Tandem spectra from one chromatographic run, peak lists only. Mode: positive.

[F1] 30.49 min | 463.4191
strong (>30%): 338.3451
medium (5-30%): 339.3502 461.3852
weak (<5%): 95.0859 256.2609 259.1527 340.3468

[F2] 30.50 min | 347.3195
strong (>30%): 91.0479 95.0809 97.0711 99.1111 105.0638 107.0841 109.0953 111.1206 119.0756 121.1418 193.2033 270.3091 272.2792 273.0022 276.1924 299.2776 301.1353 304.1258 309.2651 311.2930 314.2155 330.2744 331.1791 332.2571 333.4005 345.2297
medium (5-30%): 98.0530 119.9193 287.1790 301.8790 327.2904 328.6740 344.2881 345.0832 345.8098

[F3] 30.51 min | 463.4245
strong (>30%): 338.3467
medium (5-30%): 339.3448 461.3802
weak (<5%): 102.0935 256.2612 259.1558 340.3435

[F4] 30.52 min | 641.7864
strong (>30%): 117.0935 283.2640 284.2572 357.3393 459.2860 639.4083
medium (5-30%): 109.1038 133.0862 265.1737 279.1745 289.2310 293.1819 301.2852 302.2941 305.2065 328.2471 341.3463 341.7710 343.2678 353.2065 383.3173 394.3183 397.3961 425.3667 455.3540 491.3952 509.3692 529.3732 530.3234 597.5126 607.4219 609.3979 624.4469 625.5033 627.4795 629.4523

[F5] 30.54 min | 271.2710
strong (>30%): 93.0331 195.1116
medium (5-30%): 269.0545

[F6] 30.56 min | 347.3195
strong (>30%): 87.0750 91.0428 105.0878 107.0718 201.1130 263.2854 274.1365 287.2538 291.2167 301.2763 306.2520 311.2595 313.2949 329.2670 330.2820 331.2558 332.1616 333.2969 345.2130
medium (5-30%): 116.1032 273.1959 274.2231 297.0981 302.3310 314.2633 319.0939 320.1264 320.9249 328.2077 331.0895 331.6931 337.2315 339.3095

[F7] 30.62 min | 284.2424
strong (>30%): 284.2390
medium (5-30%): 143.0764
weak (<5%): 115.0545 116.0628 117.0673 129.0606 130.0651 142.0661 144.0868 156.0883

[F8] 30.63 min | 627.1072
strong (>30%): 353.2177 411.3634 412.3687 415.2508 429.3771 624.5866 625.6003
medium (5-30%): 109.1179 117.0881 121.0981 133.0887 283.1679 283.2619 284.2525 285.2394 291.2332 311.3018 313.3045 349.2632 357.3477 393.3393 394.3706 397.2527 425.3470 427.3473 430.3877 447.3925 481.3424 482.3648 487.2848 583.4776 591.4322 608.4491 609.4599 611.4946 612.4752

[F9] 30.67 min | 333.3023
strong (>30%): 87.0392 106.0650 125.0953 133.1034 262.1472 273.1788 274.2091 287.1610 289.1401 290.2434 302.1891 314.2056 315.1769 317.1448 317.2363 331.2467 331.3366
medium (5-30%): 64.9669 95.0890 113.8633 155.1677 256.1130 269.0566 275.1332 275.2777 276.2438 277.1631 286.2599 288.1678 299.1871 308.1577 315.9844 316.2146 330.8758

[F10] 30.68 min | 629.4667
strong (>30%): 284.2434 349.2535 407.3197 415.2632
medium (5-30%): 95.0834 117.0924 283.2816 291.2193 292.2320 295.2372 309.1965 313.3239 332.2230 341.3375 350.2743 359.1693 371.2331 379.2365 393.3611 408.3204 410.3035 411.3473 412.3864 416.2626 425.3252 429.3780 430.3766 447.3857 465.3557 483.3750 540.4210 592.5858 611.4821 626.4395 626.5718 627.4490

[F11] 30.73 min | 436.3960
strong (>30%): 299.2524 343.2908 375.3269 385.3109 391.3488 403.3248 419.3362 434.3617
medium (5-30%): 101.0701 103.0462 105.0523 113.0413 135.1258 271.2272 272.2523 275.9217 280.2442 313.2717 317.2889 322.2411 329.2610 339.3020 344.2949 351.1193 352.2608 354.2416 357.1309 357.3014 367.3050 376.3282 392.3608 402.3280 404.3410 418.3603 420.2987 421.3556

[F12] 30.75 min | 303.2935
strong (>30%): 55.9563 107.0671 212.1174 267.2038 287.1587 301.3288
medium (5-30%): 286.1819

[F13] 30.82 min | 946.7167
strong (>30%): 362.1920 363.1872 474.3187 475.3306
medium (5-30%): 117.0930 306.1342 332.2542 364.2039 390.2923 418.2494 419.2380 420.2555 461.3815 476.3380 477.3875 496.3297 510.3517 674.0618 931.6493 946.7211
weak (<5%): 284.1905 307.1429 339.3374 372.2410 407.3274 410.3347 422.2270 459.2782 566.4700 573.5493 576.0621 639.6277 703.3876 859.8981 908.6030 932.6605

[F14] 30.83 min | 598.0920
strong (>30%): 283.2634 596.4614
medium (5-30%): 95.0788 117.0979 123.1206 124.0769 126.0555 271.2560 272.2696 284.2603 309.2039 313.3094 314.3168 315.2873 323.1991 353.2226 357.3304 362.2019 371.2298 377.2216 397.2565 415.2682 418.2431 421.3601 447.3636 449.3755 474.3303 503.3238 527.4532 545.4481 547.3456 563.5028 577.4552 579.4440 583.4290 595.4600

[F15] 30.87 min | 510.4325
strong (>30%): 301.2748
medium (5-30%): 117.0926 283.2628 302.2849 303.2791 327.2097 359.3167 435.3726 465.4253 475.3993 493.4176 494.4240 508.5792
weak (<5%): 95.0805 105.0621 108.0587 124.0870 133.0899 257.2538 284.2625 309.2861 319.2744 360.3319 377.3186 417.3626 436.3756 450.4055 463.3896 464.3978 467.4293 469.3470 495.3994

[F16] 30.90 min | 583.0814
strong (>30%): 110.0629 133.0832 306.2969 313.3161 357.3422 359.2808 371.2273 397.2538 439.4001 537.4926 580.6057 581.4826
medium (5-30%): 111.0788 262.2375 265.1742 271.2205 283.1672 309.2063 320.2635 327.2002 327.2638 338.3288 342.2917 353.2194 372.2543 459.2852 531.4614 538.4909 544.4964 547.3557 548.4773 549.4151 562.4929 566.5334 567.4147 580.3605

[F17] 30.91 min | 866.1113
strong (>30%): 101.0713 160.0954 283.1775 298.1667 298.7845 309.2651 321.1154 325.8030 328.7674 329.2658 331.1729 338.2256 338.3493 342.7690 347.3765 347.6569 357.1908 357.3478 372.8089 376.7280 388.1085 406.3072 409.3285 421.2363 422.7900 423.3975 424.3057 459.3929 511.9377 516.4042 575.5252 582.5664 604.4105 657.5432 751.4738 852.5178

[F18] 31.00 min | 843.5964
strong (>30%): 113.0871 133.0904 283.2555 296.1982 306.7444 313.3136 314.3137 322.2832 335.2138 336.2378 341.3380 341.7758 357.3300 483.3947 748.5336
medium (5-30%): 97.0913 177.1333 261.2747 295.7044 301.2411 309.1787 319.8027 321.7622 333.1979 347.2721 350.7737 370.2690 399.2692 399.4255 459.4081 495.8912 504.8745 540.4382 604.3638 788.2869 826.7493

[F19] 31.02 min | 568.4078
strong (>30%): 371.2290 566.6152
medium (5-30%): 99.0473 103.0370 111.1076 115.0905 129.0979 144.0794 207.1520 245.1858 283.2627 284.3022 296.3072 298.3249 300.2624 301.2737 302.2685 309.1980 313.3054 323.1194 327.3180 372.2335 381.2982 391.3553 393.4187 399.2672 415.2399 514.4268 525.2985 530.3754 549.4192 553.4327 565.4222 565.6049 566.2866 566.4208

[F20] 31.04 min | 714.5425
strong (>30%): 283.2646 714.5475
medium (5-30%): 284.2685 697.5166 698.5179
weak (<5%): 282.2674 285.2830 369.3723 415.3381 551.5084 694.6744 712.6764

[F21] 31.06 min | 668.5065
strong (>30%): 283.2640 668.5062
medium (5-30%): 96.0932 109.1038 282.2827 284.2622 285.7258 307.2727 308.2571 311.3235 313.2143 330.7592 335.2590 342.1193 342.2209 342.3657 368.3771 369.3737 425.1981 442.3250 459.2698 481.3840 506.3204 508.4690 574.3857 604.4098 607.4506 649.4457 649.5764 650.6506 651.4434 651.6246 653.4673 654.4814 655.4781 666.6006

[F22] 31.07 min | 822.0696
strong (>30%): 116.0608 133.0879 274.1788 291.2095 295.6790 296.1974 300.1600 307.1645 309.1897 309.2995 313.3091 315.3145 319.7712 328.7400 341.8075 357.3427 364.2740 369.3917 370.3818 373.2993 385.7977 386.7884 428.3965 457.4551 459.2997 503.3327 515.8096 582.3449 650.5721 704.5373 782.4639 787.7484 789.5896 814.0897 814.5498 822.0792

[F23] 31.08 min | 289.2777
strong (>30%): 136.0946 272.2062
medium (5-30%): 257.8699 272.0131 287.2357

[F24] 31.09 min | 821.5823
strong (>30%): 133.0857 313.3126 813.5751 814.0673 821.5826
medium (5-30%): 117.0912 265.1790 274.1894 283.1668 295.6811 296.1925 309.1955 311.3390 314.3148 318.2031 319.7685 320.2750 326.2217 341.3489 341.7819 342.2784 357.3376 358.3368 363.7891 369.3794 385.8096 386.3100 397.2481 421.2371 425.2901 430.3200 485.3062 612.5125 613.5236 813.0778 814.5779

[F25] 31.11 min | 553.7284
strong (>30%): 283.2628 315.2917 371.2463 537.4461 551.3900 551.5250 551.6509
medium (5-30%): 95.0892 97.0661 101.0741 105.0740 115.0768 133.0948 285.2698 327.1991 329.2967 333.1869 341.2614 352.3138 355.2408 397.2719 411.3490 411.4600 477.4198 489.4196 501.4047 502.4590 511.3627 512.4316 517.4258 520.3323 535.4849 538.4523 539.4167 544.0140 550.6522

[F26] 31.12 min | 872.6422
strong (>30%): 109.1026 113.0382 309.2704 310.2801 327.3646 369.3760 585.6709 872.6368
medium (5-30%): 281.1947 295.1405 310.7247 311.3162 333.1630 343.1834 373.2409 392.3053 396.2965 399.4032 413.3885 430.3609 448.8400 479.3936 508.4130 511.3241 514.4982 524.4060 546.3498 557.4725 577.4275 577.5504 608.3637 631.6479 653.4787 669.2637 813.5970 857.6032

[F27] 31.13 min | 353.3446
strong (>30%): 116.0599 122.1402 302.1559 305.3266 319.3164 321.1553 325.1399 333.1977 340.1791 351.2773
medium (5-30%): 105.0713 109.0920 114.9549 121.0764 123.1118 131.9992 161.9203 271.2167 281.8561 303.3197 305.1519 308.9108 320.0927 333.3281 333.9893 337.3057 339.3626 350.2652
weak (<5%): 340.9712

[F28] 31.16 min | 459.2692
strong (>30%): 457.3543
medium (5-30%): 403.2086 404.2099
weak (<5%): 291.0803 347.1409

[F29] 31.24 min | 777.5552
strong (>30%): 309.1925 313.3192 341.3401 769.0410 769.5456 777.5553
medium (5-30%): 111.1199 115.0793 117.0942 133.0849 265.1625 274.1789 283.3101 295.6974 317.7031 318.2333 320.2519 328.7596 341.7802 342.3068 353.2234 357.3376 358.3408 362.2818 363.7859 364.2925 369.3776 386.3094 397.2520 399.3730 401.3707 485.2978 533.4288 568.4739 631.5319 770.0665

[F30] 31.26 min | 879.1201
strong (>30%): 101.0591 112.1419 115.0784 299.2630 303.1987 311.3313 313.3521 338.3855 340.3141 341.3429 342.4069 355.1794 369.3730 370.3740 371.3612 395.3116 398.4042 427.4091 435.2419 439.3059 459.4016 467.2423 467.3619 487.4603 508.4128 523.4794 542.4965 559.5186 563.4734 582.4352 599.4215 710.5911 722.5045 799.5611 801.5621 844.8539

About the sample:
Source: Micromonospora craterilacus
Mass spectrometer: micrOTOF-Q II
Preparation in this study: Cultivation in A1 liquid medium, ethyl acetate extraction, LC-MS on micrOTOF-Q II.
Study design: Marine bacterial isolates were grown in A1 liquid medium and extracted with ethyl acetate for molecular networking. The runs cover different isolates plus a medium control.
Medium: A1 liquid medium
Material: culture extract
Extract: ethyl acetate
Data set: Dataset Creation from GNPS Molcular Networking - LOTE03
Accession: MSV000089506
